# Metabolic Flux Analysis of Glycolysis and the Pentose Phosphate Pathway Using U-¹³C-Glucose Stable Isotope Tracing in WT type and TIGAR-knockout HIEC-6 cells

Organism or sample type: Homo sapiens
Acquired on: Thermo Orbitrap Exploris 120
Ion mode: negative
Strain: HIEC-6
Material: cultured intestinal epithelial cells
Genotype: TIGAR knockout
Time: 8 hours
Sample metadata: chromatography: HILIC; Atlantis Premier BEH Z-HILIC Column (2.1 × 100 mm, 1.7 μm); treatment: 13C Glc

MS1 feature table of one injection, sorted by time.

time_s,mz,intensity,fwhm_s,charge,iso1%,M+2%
209,217.0830,2.6e5,2,-,-,-
210,116.9285,1.6e6,1,-,-,-
210,78.9590,8.9e5,7,-,-,-
210,82.9541,5.2e5,7,-,-,-
210,163.8358,3.1e5,2,-,-,-
210,129.8930,2.3e5,7,-,-,-
210,164.0718,2.3e5,8,-,-,-
210,946.0097,2.2e5,5,-,-,-
210,217.0298,1.7e6,7,-,-,-
210,80.9652,4.2e5,3,-,-,-
210,176.8592,2.7e5,1,-,-,-
210,837.0071,2.3e5,1,-,-,-
211,289.0500,1.2e6,5,-,-,-
211,276.9316,6.1e5,5,-,-,-
211,324.0303,2.7e5,5,-,-,-
211,98.0248,2.5e5,4,-,-,-
211,84.9512,2.0e5,7,-,-,-
211,130.8892,1.6e6,5,1,14,-
211,325.0266,9.0e5,5,-,-,-
211,96.9696,7.8e5,5,-,-,-
211,198.9543,6.9e5,5,-,-,-
211,283.0298,5.8e5,5,-,-,-
211,327.0237,3.1e5,6,-,-,-
211,180.8558,3.1e5,6,-,-,-
211,271.0394,2.8e5,3,-,-,-
211,197.9579,1.9e5,2,-,-,-
211,308.1251,1.8e5,1,-,-,-
211,128.8922,1.5e6,7,-,-,-
211,116.0717,6.2e5,16,-,-,-
211,312.9085,2.4e5,2,-,-,-
212,146.0459,1.0e6,2,-,-,-
212,74.0247,5.9e5,2,-,-,-
212,319.0065,4.3e5,5,-,-,-
212,176.8593,3.5e5,1,-,-,-
212,288.0536,3.3e5,3,-,-,-
212,232.9246,2.4e5,2,-,-,-
212,166.9838,2.2e5,5,-,-,-
212,275.9353,2.2e5,3,-,-,-
212,178.8588,7.6e5,5,-,-,-
212,373.1254,6.6e5,3,-,-,-
212,116.0353,6.2e5,2,-,-,-
212,165.8327,5.5e5,4,-,-,-
212,144.8697,5.5e5,7,-,-,-
212,148.0526,4.6e5,2,-,-,-
212,117.9287,3.7e5,4,-,-,-
212,238.9128,3.2e5,4,-,-,-
212,148.8638,2.8e5,2,-,-,-
212,384.9715,2.0e5,37,-,-,-
212,367.0272,2.0e5,4,-,-,-
212,321.0036,1.9e5,6,-,-,-
212,372.1290,1.8e5,3,-,-,-
212,180.8596,1.1e6,5,-,-,-
212,182.8616,6.5e5,4,-,-,-
212,70.9461,3.9e5,9,-,-,-
212,159.9393,3.2e5,6,-,-,-
212,258.9211,3.2e5,4,-,-,-
212,179.8571,2.9e5,5,-,-,-
212,108.9020,2.3e5,4,-,-,-
212,88.0404,2.0e5,6,-,-,-
212,181.8572,1.7e5,3,-,-,-
212,130.0874,9.2e5,8,-,-,-
212,170.8322,7.6e5,3,-,-,-
212,146.8668,7.0e5,5,-,-,-
212,177.8600,6.6e5,5,-,-,-
212,114.9493,5.4e5,2,-,-,-
212,96.9221,4.6e5,4,-,-,-
212,179.8601,3.9e5,5,-,-,-
212,174.8285,2.6e5,2,-,-,-
212,223.0572,2.5e5,7,-,-,-
212,278.9814,2.4e5,2,-,-,-
212,606.7449,1.9e5,5,-,-,-
213,174.8609,7.2e5,5,-,-,-
213,182.8566,4.4e5,5,-,-,-
213,157.9083,2.4e5,3,-,-,-
213,129.8705,2.3e5,2,-,-,-
213,176.8952,2.3e5,2,-,-,-
213,128.8714,2.2e5,4,-,-,-
213,114.9341,1.8e5,5,-,-,-
213,388.9752,1.7e5,2,-,-,-
213,201.0709,1.2e6,5,-,-,-
213,138.8900,6.9e5,3,-,-,-
213,240.0514,4.2e5,6,-,-,-
213,210.8423,3.6e5,2,-,-,-
213,176.8593,3.4e5,2,-,-,-
213,192.9114,2.6e5,2,-,-,-
213,155.9111,2.4e5,3,-,-,-
213,284.7749,2.3e5,3,-,-,-
213,114.9207,1.8e5,11,-,-,-
213,184.8586,1.8e5,5,-,-,-
213,172.8301,7.4e5,5,-,-,-
213,302.0518,6.9e5,5,-,-,-
213,268.8010,6.0e5,2,-,-,-
213,285.0015,5.2e5,2,-,-,-
213,165.8331,4.8e5,4,-,-,-
213,152.8837,3.1e5,3,-,-,-
213,235.8001,2.4e5,3,-,-,-
213,172.8321,2.1e5,7,-,-,-
213,320.0624,2.1e5,5,-,-,-
213,262.7839,2.0e5,2,-,-,-
213,219.8454,1.7e6,2,-,-,-
213,257.8191,1.5e6,2,-,-,-
213,217.8539,1.2e6,1,-,-,-
213,270.7980,4.9e5,1,-,-,-
213,214.8593,4.9e5,1,-,-,-
213,160.9356,4.3e5,4,-,-,-
213,174.8291,3.5e5,4,-,-,-
213,198.8088,3.3e5,2,-,-,-
213,266.8038,3.3e5,2,-,-,-
213,208.8452,3.1e5,3,-,-,-
213,280.7850,3.0e5,1,-,-,-
213,238.7964,2.7e5,2,-,-,-
213,156.8659,2.6e5,2,-,-,-
213,156.9123,2.3e5,11,-,-,-
213,150.8867,2.2e5,3,-,-,-
213,213.9263,2.2e5,7,-,-,-
213,191.8579,1.8e5,3,-,-,-
214,232.8017,2.9e5,2,-,-,-
214,111.0200,2.3e5,3,-,-,-
214,118.8998,2.2e5,5,-,-,-
214,92.0345,1.3e6,5,-,-,-
214,155.8656,1.0e6,4,-,-,-
214,236.7994,6.1e5,2,-,-,-
214,234.8024,4.7e5,2,-,-,-
214,230.8010,4.1e5,2,-,-,-
214,233.7998,4.0e5,2,-,-,-
214,228.8037,3.9e5,2,-,-,-
214,231.8028,3.8e5,3,-,-,-
214,234.7986,3.6e5,2,-,-,-
214,238.8014,3.1e5,1,-,-,-
214,283.2643,2.7e5,12,-,-,-
214,236.8044,2.3e5,1,-,-,-
214,233.8030,2.1e5,3,-,-,-
214,348.9325,2.1e5,3,-,-,-
214,232.7985,2.0e5,2,-,-,-
214,157.8627,1.8e5,3,-,-,-
214,346.9316,1.7e5,3,-,-,-
214,153.8686,1.6e6,4,-,-,-
214,170.8333,1.1e6,5,-,-,-
214,223.0283,4.2e5,2,-,-,-
214,297.7037,2.0e5,2,-,-,-
215,292.7121,6.8e5,2,-,-,-
215,296.7054,5.0e5,2,-,-,-
215,293.7104,4.1e5,2,-,-,-
215,290.7155,3.9e5,2,-,-,-
215,291.7134,2.7e5,2,-,-,-
215,298.7020,2.0e5,2,-,-,-
215,294.7084,9.0e5,2,-,-,-
215,89.0244,8.3e5,6,-,-,-
215,234.8199,5.2e5,3,-,-,-
215,211.9292,4.8e5,7,-,-,-
215,112.9225,4.2e5,8,-,-,-
215,295.7071,3.1e5,2,-,-,-
215,168.8361,5.9e5,3,-,-,-
215,217.0030,5.8e5,30,-,-,-
215,134.0473,1.8e5,9,-,-,-
215,116.9286,1.4e6,3,-,-,-
215,163.8455,3.1e5,4,-,-,-
215,114.0561,1.9e5,4,-,-,-
216,210.9314,2.4e5,6,-,-,-
216,189.8614,3.0e5,2,-,-,-
216,255.8221,2.4e5,1,-,-,-
216,221.8425,2.4e5,2,-,-,-
216,108.9020,4.5e5,1,-,-,-
216,144.8664,4.3e5,2,-,-,-
216,85.0043,3.8e5,10,-,-,-
216,146.8634,2.9e5,1,-,-,-
216,190.8592,2.6e5,1,-,-,-
216,187.8848,2.4e5,3,-,-,-
216,92.9280,1.1e6,2,-,-,-
216,105.0378,2.3e5,2,-,-,-
217,89.0244,9.3e5,2,-,-,-
217,285.0015,5.5e5,2,-,-,-
217,98.9491,3.2e5,2,-,-,-
217,278.9814,2.0e5,1,-,-,-
217,156.9908,6.0e5,1,-,-,-
217,116.9725,4.4e5,2,-,-,-
217,110.8990,4.0e5,2,-,-,-
217,367.1053,1.7e6,1,1,16,-
217,158.9391,1.1e6,3,-,-,-
217,378.1422,6.9e5,1,-,-,-
217,220.0496,5.0e5,2,-,-,-
217,366.1089,3.6e5,1,1,20,76
217,372.1222,3.3e5,1,-,-,-
217,114.9493,2.2e5,2,-,-,-
217,377.1458,1.7e5,1,-,-,-
218,179.0561,1.0e6,4,1,7,-
218,317.1178,8.6e5,1,-,-,-
218,132.9464,8.0e5,2,-,-,-
218,395.1053,7.4e5,1,-,-,-
218,389.0853,5.9e5,1,-,-,-
218,311.0977,4.1e5,1,1,10,-
218,313.1044,3.8e5,2,-,-,-
218,75.0088,2.7e5,2,-,-,-
218,455.1630,2.5e5,1,-,-,-
218,449.1428,2.5e5,1,-,-,-
218,112.9856,2.3e5,3,-,-,-
218,83.0251,2.1e5,2,-,-,-
218,316.1214,2.0e5,1,-,-,-
218,307.0843,2.0e5,1,-,-,-
218,286.1038,1.9e5,1,-,-,-
218,333.0776,1.8e5,1,-,-,-
218,118.0510,1.7e5,3,-,-,-
218,101.0244,5.7e5,1,-,-,-
218,119.0350,4.4e5,4,-,-,-
218,269.0794,2.9e5,2,-,-,-
218,161.0455,2.6e5,2,-,-,-
218,113.0244,1.1e6,1,1,7,-
218,87.0087,2.0e5,3,-,-,-
219,105.0378,1.4e6,3,-,-,-
219,123.0484,9.6e5,3,-,-,-
219,149.0551,5.5e5,3,-,-,-
219,183.0606,2.4e5,2,-,-,-
219,71.0139,1.2e6,3,1,5,8
219,167.0657,8.2e5,4,-,-,-
219,85.0295,8.1e5,3,1,9,32
219,90.0188,4.1e5,3,-,-,-
219,136.0518,3.7e5,3,-,-,-
219,100.0306,3.5e5,3,-,-,-
219,143.0350,1.9e5,4,-,-,-
219,113.0244,1.1e6,1,1,7,7
219,76.0396,3.9e5,2,-,-,-
219,73.0295,2.3e5,8,-,-,-
219,103.0222,1.9e5,3,-,-,-
220,158.9890,9.9e5,2,-,-,-
220,71.0139,7.4e5,2,-,-,-
221,157.9942,1.2e6,4,-,-,-
222,134.9434,3.2e5,8,-,-,-
222,128.0353,7.2e5,11,-,-,-
222,116.0717,3.7e5,11,-,-,-
222,552.8943,2.1e5,4,-,-,-
222,328.9005,7.3e5,6,1,11,45
222,884.7633,4.2e5,5,1,28,-
222,408.9113,3.8e5,5,1,11,-
222,531.9023,2.3e5,5,1,26,-
222,882.7649,6.4e5,5,-,-,-
222,426.8774,4.6e5,6,-,-,-
222,332.9529,4.0e5,6,1,11,41
222,622.8315,2.8e5,5,1,17,79
222,748.8490,2.7e5,4,-,-,-
222,71.8755,2.1e5,3,-,-,-
222,1038.7836,1.9e5,3,1,41,75
223,157.9942,1.8e6,3,1,16,-
223,842.8298,1.2e6,4,1,25,61
223,431.9275,1.1e6,5,-,-,-
223,132.9464,1.0e6,5,-,-,-
223,940.8066,5.7e5,3,1,25,66
223,688.8090,4.8e5,6,1,18,22
223,528.9068,3.8e5,5,-,-,-
223,430.9298,3.5e5,5,-,-,-
223,524.8545,3.5e5,4,1,11,56
223,506.8882,2.9e5,6,-,-,-
223,590.8319,2.9e5,5,1,15,-
223,454.9175,2.8e5,4,1,14,-
223,720.8085,2.3e5,5,1,20,90
223,820.7832,2.1e5,4,1,22,-
223,490.8571,2.1e5,6,-,-,-
223,846.8263,2.1e5,3,1,30,-
223,818.7856,2.0e5,5,-,-,-
223,687.8144,1.8e5,5,-,-,-
223,333.9507,8.5e5,6,-,-,-
223,784.7881,8.4e5,6,1,21,60
223,201.0255,6.0e5,11,-,-,-
223,980.7416,4.5e5,4,1,24,66
223,728.8790,3.5e5,5,-,-,-
223,650.8716,3.5e5,4,-,-,-
223,428.8749,2.7e5,5,-,-,-
223,356.9411,2.6e5,4,-,-,-
223,230.9234,2.1e5,7,-,-,-
223,142.9752,2.0e5,3,-,-,-
223,529.9046,8.8e5,5,1,25,-
223,630.9019,5.3e5,5,-,-,-
223,730.8771,1.8e5,5,1,21,-
223,686.8110,9.4e5,7,-,-,-
223,588.8340,6.8e5,6,1,14,-
223,310.9344,4.1e5,5,-,-,-
223,604.8654,2.6e5,6,-,-,-
223,826.8563,2.1e5,4,1,26,-
223,883.7681,1.7e5,4,-,-,-
224,157.9942,1.4e6,2,-,-,-
224,238.9939,8.4e5,4,1,8,-
224,191.9838,4.9e5,5,-,-,-
224,534.9227,1.9e5,5,-,-,-
224,336.9710,1.4e6,6,1,10,16
224,434.9479,1.0e6,5,1,13,19
224,632.8998,2.3e5,5,1,15,16
224,532.9250,5.4e5,5,-,-,-
225,238.9939,8.9e5,2,1,7,-
225,130.0874,5.7e5,19,-,-,-
225,215.0335,7.7e5,3,-,-,-
225,236.9713,1.3e6,12,-,-,-
225,190.9860,2.2e5,13,-,-,-
225,195.0437,1.8e5,3,-,-,-
226,92.0345,6.9e5,3,-,-,-
226,89.0244,6.5e5,7,-,-,-
226,191.9838,5.5e5,2,-,-,-
226,148.0074,2.4e5,2,-,-,-
226,118.0510,2.4e5,3,-,-,-
226,221.0307,8.9e5,2,1,6,71
226,208.1190,4.6e5,2,1,10,-
226,119.0170,4.4e5,2,-,-,-
226,298.1296,1.9e5,10,-,-,-
226,253.1445,1.7e5,3,-,-,-
226,211.0823,2.6e5,2,-,-,-
226,670.8372,2.0e5,5,1,14,46
226,134.0472,1.9e5,15,-,-,-
227,112.9225,1.8e5,2,-,-,-
227,98.9491,3.5e5,3,-,-,-
228,158.9391,6.7e5,2,-,-,-
228,134.8947,1.7e5,3,-,-,-
228,83.0251,2.0e5,5,-,-,-
228,98.9490,3.5e5,4,-,-,-
228,92.0345,5.0e5,2,-,-,-
229,191.9838,5.7e5,3,-,-,-
229,154.9474,2.3e5,6,-,-,-
229,190.9860,2.2e5,3,-,-,-
230,236.9529,2.2e5,5,-,-,-
230,163.8403,2.0e5,4,-,-,-
231,114.9341,1.7e5,4,-,-,-
231,165.8373,1.9e5,4,-,-,-
231,163.8403,2.4e5,1,-,-,-
232,201.0255,6.7e5,4,1,7,-
232,116.9725,4.6e5,5,-,-,-
232,191.9838,5.8e5,2,-,-,-
232,108.0294,3.8e5,2,-,-,-
232,98.9490,3.5e5,3,-,-,-
232,195.9058,2.9e5,4,-,-,-
233,135.8948,3.3e5,2,-,-,-
233,311.0241,8.3e5,2,1,10,36
233,338.0431,5.9e5,2,-,-,-
233,256.0940,2.6e5,2,-,-,-
233,242.0435,2.3e5,2,-,-,-
233,275.0540,2.1e5,2,-,-,-
233,239.0772,1.9e5,1,-,-,-
234,327.1310,1.5e6,1,1,13,-
234,295.0501,1.1e6,2,1,9,-
234,223.0283,6.1e5,12,-,-,-
234,173.0568,5.0e5,2,1,11,-
234,451.0093,2.3e5,5,-,-,-
234,275.0473,1.9e5,5,-,-,-
234,477.1759,1.0e6,4,1,19,-
234,485.2028,5.0e5,3,-,-,-
234,85.0043,3.3e5,5,-,-,-
234,335.0685,1.5e6,5,1,13,11
234,128.0353,7.2e5,9,-,-,-
234,452.0069,3.1e5,3,1,23,-
234,137.8918,2.5e5,2,-,-,-
234,871.2034,1.8e5,3,-,-,-
234,499.1679,1.3e6,4,-,-,-
234,165.0509,9.5e5,3,-,-,-
234,255.2330,5.3e5,31,1,29,-
234,499.1776,3.7e5,4,-,-,-
234,206.0670,2.7e5,2,-,-,-
234,567.0865,2.4e5,2,-,-,-
235,447.1758,1.4e6,2,1,14,-
235,191.9838,6.8e5,4,-,-,-
235,116.0717,2.8e5,6,-,-,-
235,444.1656,2.3e5,2,-,-,-
235,238.0912,1.6e6,3,-,-,-
235,354.0300,8.8e5,4,-,-,-
235,789.2007,7.6e5,3,1,35,30
235,532.1075,5.7e5,3,1,19,-
235,353.0322,5.7e5,4,-,-,-
235,335.0223,2.7e5,2,-,-,-
235,309.0024,2.6e5,2,-,-,-
235,611.1228,2.6e5,4,-,-,-
235,120.0316,2.5e5,6,-,-,-
235,134.0370,2.2e5,3,-,-,-
235,742.1920,2.1e5,2,-,-,-
235,203.0866,1.5e6,3,-,-,-
235,238.0882,1.4e6,3,-,-,-
235,773.2266,7.5e5,4,1,44,32
235,108.0294,7.5e5,3,-,-,-
235,79.9565,6.4e5,3,-,-,-
235,79.9573,5.8e5,3,-,-,-
235,216.8537,4.5e5,5,-,-,-
235,85.5790,4.2e5,2,-,-,-
235,392.9821,3.3e5,4,-,-,-
235,516.1461,3.3e5,4,-,-,-
235,85.4682,2.5e5,2,-,-,-
235,572.0771,2.0e5,2,-,-,-
235,1033.3066,1.7e5,3,1,84,-
235,201.0710,1.0e6,3,1,23,17
235,757.2528,4.0e5,3,-,-,-
235,595.1491,3.7e5,4,1,23,-
235,500.1714,3.2e5,2,-,-,-
235,320.0979,2.6e5,5,-,-,-
235,112.9225,2.2e5,12,-,-,-
235,531.1099,2.0e5,3,-,-,-
235,1027.2976,2.0e5,3,-,-,-
235,281.2486,1.9e5,21,-,-,-
235,239.0597,1.7e5,18,-,-,-
236,114.9493,4.2e5,6,-,-,-
236,355.0277,2.7e5,4,-,-,-
236,99.9258,2.4e5,10,-,-,-
236,1011.3245,2.3e5,2,-,-,-
236,569.0658,1.8e5,4,-,-,-
236,364.9644,1.7e5,3,-,-,-
236,331.9826,7.4e5,3,-,-,-
236,165.8373,1.7e6,5,-,-,-
236,135.8948,6.2e5,4,-,-,-
